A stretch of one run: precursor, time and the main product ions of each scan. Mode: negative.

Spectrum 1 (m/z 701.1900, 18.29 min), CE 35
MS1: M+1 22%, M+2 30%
# mz;RA
383.2479;22
442.9972;23
503.1320;24
539.2287;29
665.3334;1000

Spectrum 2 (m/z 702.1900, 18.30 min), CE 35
# mz;RA
442.9314;27
502.9983;31
539.2248;22
665.2917;1000
666.2967;277

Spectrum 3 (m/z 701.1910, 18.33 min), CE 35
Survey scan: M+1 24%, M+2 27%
# mz;RA
442.9990;27
503.0633;27
539.2543;29
665.2585;1000

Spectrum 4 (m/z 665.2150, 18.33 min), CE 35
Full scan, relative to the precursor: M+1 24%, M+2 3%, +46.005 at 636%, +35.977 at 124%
# mz;RA
221.1018;65
222.2525;21
323.1215;44
341.0797;272
342.1280;80
383.2199;1000
384.3068;465
414.1904;31
426.3558;40
442.8260;284
443.8297;115
485.1589;194
486.2936;242
503.1124;44
504.2501;33
629.9995;39

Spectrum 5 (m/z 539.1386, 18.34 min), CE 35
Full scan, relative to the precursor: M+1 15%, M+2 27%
# mz;RA
341.0600;22
377.1627;105
492.9949;39
503.2850;1000

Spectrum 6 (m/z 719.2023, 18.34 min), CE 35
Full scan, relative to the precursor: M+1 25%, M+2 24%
# mz;RA
295.0160;68
301.1915;57
335.2226;34
377.1365;144
436.9985;351
467.3086;126
496.2468;1000
497.1664;960
521.0974;34
538.7216;123
557.2184;76
574.8242;22
643.5435;71
650.8493;21
700.8399;217

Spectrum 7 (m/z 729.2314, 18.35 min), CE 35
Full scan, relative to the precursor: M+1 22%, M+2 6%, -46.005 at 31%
# mz;RA
386.2784;30
443.1019;22
608.9750;32
625.9631;31
631.3070;20
665.2488;1000
666.6028;30
693.4097;36
702.8815;71

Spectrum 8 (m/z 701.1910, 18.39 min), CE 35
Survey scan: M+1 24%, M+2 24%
# mz;RA
340.9985;21
442.9808;22
503.1699;29
539.2585;33
665.2698;1000

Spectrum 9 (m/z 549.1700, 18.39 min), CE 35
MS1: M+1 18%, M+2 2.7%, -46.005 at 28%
# mz;RA
503.2906;1000

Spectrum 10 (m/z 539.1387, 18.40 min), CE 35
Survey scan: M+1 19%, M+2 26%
# mz;RA
341.0209;44
377.2230;119
492.8899;61
503.2836;1000
521.1708;22

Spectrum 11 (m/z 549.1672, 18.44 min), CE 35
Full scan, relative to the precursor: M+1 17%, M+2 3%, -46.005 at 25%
# mz;RA
503.3215;1000

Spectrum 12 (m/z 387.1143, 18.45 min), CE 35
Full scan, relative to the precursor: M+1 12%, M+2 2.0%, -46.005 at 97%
# mz;RA
341.1656;137
342.2119;1000

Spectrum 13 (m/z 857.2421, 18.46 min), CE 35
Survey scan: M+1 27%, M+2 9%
# mz;RA
515.0643;496
595.4185;231
665.5067;368
677.9304;149
811.0513;314
821.0903;1000
838.5406;896

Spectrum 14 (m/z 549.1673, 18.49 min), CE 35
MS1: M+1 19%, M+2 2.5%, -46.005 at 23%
# mz;RA
503.2244;1000

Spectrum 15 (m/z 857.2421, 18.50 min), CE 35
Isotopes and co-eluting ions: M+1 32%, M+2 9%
# mz;RA
514.9691;1000
772.1359;212

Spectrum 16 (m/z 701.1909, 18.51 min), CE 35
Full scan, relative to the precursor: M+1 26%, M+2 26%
# mz;RA
341.1038;27
383.2806;23
442.9034;37
503.0157;30
541.2875;21
665.2999;1000
666.2884;676
667.2658;236

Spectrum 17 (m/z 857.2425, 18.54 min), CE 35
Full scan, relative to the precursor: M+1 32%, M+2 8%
# mz;RA
353.2056;418
634.8262;306
660.7376;275
665.7166;646
673.5674;365
678.3174;357
796.9533;184
799.6808;224
819.0397;1000

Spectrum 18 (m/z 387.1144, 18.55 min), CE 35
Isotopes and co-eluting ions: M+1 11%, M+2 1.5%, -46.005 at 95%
# mz;RA
341.2612;204
342.1320;1000

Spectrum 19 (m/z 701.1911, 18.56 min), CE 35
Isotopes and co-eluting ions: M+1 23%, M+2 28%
# mz;RA
341.1469;20
383.3360;21
443.1094;36
503.0302;35
540.5613;23
541.3600;38
665.2728;1000
666.2885;728
667.3737;227

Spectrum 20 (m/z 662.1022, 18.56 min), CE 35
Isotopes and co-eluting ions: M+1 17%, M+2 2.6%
# mz;RA
540.2037;1000
594.1245;23

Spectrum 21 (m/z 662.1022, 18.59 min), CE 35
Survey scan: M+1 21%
# mz;RA
540.2036;1000
626.0749;22

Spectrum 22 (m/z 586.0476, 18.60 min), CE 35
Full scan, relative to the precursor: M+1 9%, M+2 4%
# mz;RA
191.1433;22
200.0034;323
244.0155;70
286.0145;32
301.9569;28
303.9851;1000
315.9885;149
334.1321;58
363.7632;38
377.9870;32
388.1594;22
393.2613;21
395.0380;60
396.2195;712
405.9812;626
412.1808;29
424.0260;342
452.0668;635
454.3009;55
480.0718;26
482.0712;535
496.0959;60
497.4401;65
498.2442;353
523.1564;27
526.0217;78
539.2257;26
540.1362;215
542.1237;245
568.1974;341

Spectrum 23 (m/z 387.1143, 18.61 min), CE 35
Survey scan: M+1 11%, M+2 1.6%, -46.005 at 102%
# mz;RA
341.2653;130
342.1988;1000

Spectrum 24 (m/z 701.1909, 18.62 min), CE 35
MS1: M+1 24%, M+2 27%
# mz;RA
340.9897;24
442.9554;28
485.1642;21
502.9572;28
540.3024;25
541.2197;26
665.2693;1000
666.2589;669
667.3610;233

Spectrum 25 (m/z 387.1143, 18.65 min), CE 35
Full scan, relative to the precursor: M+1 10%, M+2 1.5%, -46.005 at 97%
# mz;RA
341.1788;1000

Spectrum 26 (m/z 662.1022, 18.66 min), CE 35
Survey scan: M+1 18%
# mz;RA
540.1762;1000
566.2791;25

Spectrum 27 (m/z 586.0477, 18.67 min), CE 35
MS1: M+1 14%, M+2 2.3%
# mz;RA
191.0424;30
199.9182;418
241.9452;28
243.8594;30
262.0245;52
274.1207;36
286.0472;38
303.9630;967
315.9791;126
334.0084;99
362.1675;44
378.1062;39
380.2473;38
393.8252;69
396.2552;661
406.1100;523
412.0291;106
418.3372;22
424.0247;310
436.1124;47
452.0529;1000
453.8952;21
465.8445;37
480.0509;35
480.9697;39
482.1909;554
496.0330;42
498.0573;313
526.1765;49
540.0071;122
540.8647;57
542.0696;105
550.0082;26
567.0868;58
568.0328;592

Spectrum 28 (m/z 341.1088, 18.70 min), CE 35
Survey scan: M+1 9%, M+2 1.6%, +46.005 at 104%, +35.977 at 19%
# mz;RA
101.0143;61
113.0194;164
118.9185;136
130.9326;51
143.0284;132
148.9301;31
160.8881;223
179.0006;1000

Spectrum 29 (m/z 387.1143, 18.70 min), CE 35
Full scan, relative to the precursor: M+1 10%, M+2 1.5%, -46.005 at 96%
# mz;RA
341.1498;1000

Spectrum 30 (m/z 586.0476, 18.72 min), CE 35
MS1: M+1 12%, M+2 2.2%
# mz;RA
190.9863;42
199.9368;402
230.0704;25
285.8646;72
303.9262;1000
316.0098;80
333.8941;119
364.1071;80
379.8897;22
393.2145;23
394.1782;40
395.2774;139
396.1282;568
404.1055;22
406.1058;576
412.2401;91
424.0648;361
452.0660;790
470.9200;20
481.4865;22
482.2234;540
489.4645;25
496.2564;80
498.1136;332
523.3168;28
525.9092;36
540.1928;73
541.3616;41
542.1805;128
568.0396;511

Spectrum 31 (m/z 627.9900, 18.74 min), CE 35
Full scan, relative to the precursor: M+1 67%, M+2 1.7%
# mz;RA
314.0817;26
331.9603;60
374.7295;22
418.1794;42
434.7619;53
436.0212;1000
474.2444;32
516.2342;26
530.2316;252
537.9362;24
609.4258;54

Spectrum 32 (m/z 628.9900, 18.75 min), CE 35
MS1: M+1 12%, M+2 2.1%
# mz;RA
320.1378;39
332.9551;116
391.9763;20
419.0112;20
436.0187;635
436.9827;1000
530.2544;204
531.1957;76
546.1005;34

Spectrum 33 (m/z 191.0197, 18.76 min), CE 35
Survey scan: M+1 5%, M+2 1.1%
# mz;RA
110.9103;1000
172.9843;211

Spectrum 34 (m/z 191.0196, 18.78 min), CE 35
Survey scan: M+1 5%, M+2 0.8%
# mz;RA
110.9604;1000
129.0223;23
172.9486;223

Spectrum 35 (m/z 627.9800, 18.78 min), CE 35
# mz;RA
191.0654;21
199.9970;30
231.0886;22
272.2820;35
301.9139;93
305.3213;29
306.1630;106
307.2629;28
308.3363;129
320.2120;116
321.1520;99
321.9154;70
323.1008;38
325.2892;37
332.0228;32
340.2411;49
347.3846;23
353.9836;32
392.1078;29
418.1489;27
434.0449;49
434.8776;181
436.0204;1000
437.9868;33
498.0770;59
499.3068;28
524.2261;38
529.0971;33
530.1025;395
539.6313;40
584.0331;112
610.2326;64

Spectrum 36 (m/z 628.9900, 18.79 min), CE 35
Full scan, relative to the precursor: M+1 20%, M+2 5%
# mz;RA
190.8781;26
305.0489;47
320.2094;24
322.2279;67
323.1348;110
328.3679;31
333.0404;68
344.1054;24
362.1079;35
374.1296;34
395.1852;25
411.7193;25
435.9944;136
436.9340;1000
494.2711;35
499.0285;27
524.2589;26
525.1461;27
530.1880;207
531.1763;110
548.3112;23
566.4452;23
584.2315;31
585.2964;29
610.3566;48
611.2492;27

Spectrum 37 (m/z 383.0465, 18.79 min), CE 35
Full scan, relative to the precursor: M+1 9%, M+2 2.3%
# mz;RA
118.8709;21
131.0748;27
161.0142;33
174.1547;115
179.0177;30
221.1509;46
253.1631;33
267.1013;232
284.8945;80
307.1487;35
321.3116;26
323.0871;346
339.3452;90
341.0999;1000
365.1772;77

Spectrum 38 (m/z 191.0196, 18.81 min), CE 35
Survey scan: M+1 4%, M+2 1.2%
# mz;RA
110.9638;1000
172.9778;209

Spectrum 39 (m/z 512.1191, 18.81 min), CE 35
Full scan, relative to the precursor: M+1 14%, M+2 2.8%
# mz;RA
191.0214;191
269.0216;46
286.0719;182
286.8842;100
306.1664;130
317.8835;59
318.8069;112
320.0518;490
321.1899;99
329.1595;99
352.3082;410
352.9832;56
368.1400;52
378.1060;209
392.3763;67
397.0018;88
402.2947;138
408.2829;105
450.2035;67
468.1227;230
494.0297;1000

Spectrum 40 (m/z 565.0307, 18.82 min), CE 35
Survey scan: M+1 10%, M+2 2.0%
# mz;RA
329.1226;22
341.0440;159
373.0505;1000
374.1095;27
461.0301;21
521.0095;102
547.1891;54

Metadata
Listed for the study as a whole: food metagenome, blank sample
MS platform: LTQ-FT (Thermo Fisher Scientific)
Sample: food: Tofu; organism: food metagenome
Dataset: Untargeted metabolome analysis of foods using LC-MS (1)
